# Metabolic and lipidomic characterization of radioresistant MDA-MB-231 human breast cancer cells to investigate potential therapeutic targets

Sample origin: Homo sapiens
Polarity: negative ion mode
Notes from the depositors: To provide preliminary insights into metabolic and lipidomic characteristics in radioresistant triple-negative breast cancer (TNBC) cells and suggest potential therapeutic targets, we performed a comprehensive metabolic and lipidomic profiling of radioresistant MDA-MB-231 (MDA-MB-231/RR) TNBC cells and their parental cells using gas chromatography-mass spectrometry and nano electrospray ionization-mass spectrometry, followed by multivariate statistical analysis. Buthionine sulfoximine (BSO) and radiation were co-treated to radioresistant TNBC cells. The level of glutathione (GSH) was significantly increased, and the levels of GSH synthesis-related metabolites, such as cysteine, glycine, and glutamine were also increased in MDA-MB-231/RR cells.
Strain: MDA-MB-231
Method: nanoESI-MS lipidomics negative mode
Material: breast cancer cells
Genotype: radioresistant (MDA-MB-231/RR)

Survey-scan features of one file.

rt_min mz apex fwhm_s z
1.88 761.1 7.5e3 5 -
1.89 594.3 1.0e4 1 -
1.89 786.8 1.5e4 12 -
1.89 788.5 1.4e4 2 -
1.89 760.5 1.0e4 3 -
1.89 786.3 2.3e4 9 -
1.89 563.1 1.8e4 9 -
1.89 535.1 8.9e3 8 -
1.89 564.2 1.4e4 8 -
1.89 885.6 1.1e4 4 -
1.90 565.7 9.1e3 4 -
1.90 566.1 9.2e3 7 -
1.90 584.3 1.1e4 1 -
1.90 759.7 1.0e4 2 -
1.90 586.7 1.0e4 3 -
1.90 586.0 1.0e4 12 -
1.91 610.7 8.7e3 14 -
1.91 788.1 1.4e4 4 -
1.91 785.8 2.1e4 4 -
1.91 594.1 1.4e4 4 -
1.91 885.6 9.6e3 6 1
1.91 784.0 7.5e3 8 -
1.92 666.2 8.2e3 4 -
1.92 760.3 1.2e4 1 -
1.92 578.1 7.6e3 3 1
1.92 718.6 7.5e3 2 -
1.93 809.0 7.6e3 1 -
1.93 584.6 1.5e4 5 -
1.93 760.5 1.1e4 4 -
1.93 596.3 7.6e3 1 -
1.93 785.3 1.2e4 4 -
1.93 561.8 8.1e3 2 -
1.93 535.1 1.0e4 4 -
1.94 608.2 8.5e3 12 -
1.94 562.7 1.4e4 5 -
1.95 808.5 1.1e4 14 -
1.95 785.5 1.4e4 2 -
1.96 787.0 1.7e4 10 -
1.96 587.1 9.6e3 4 -
1.96 558.6 7.5e3 1 -
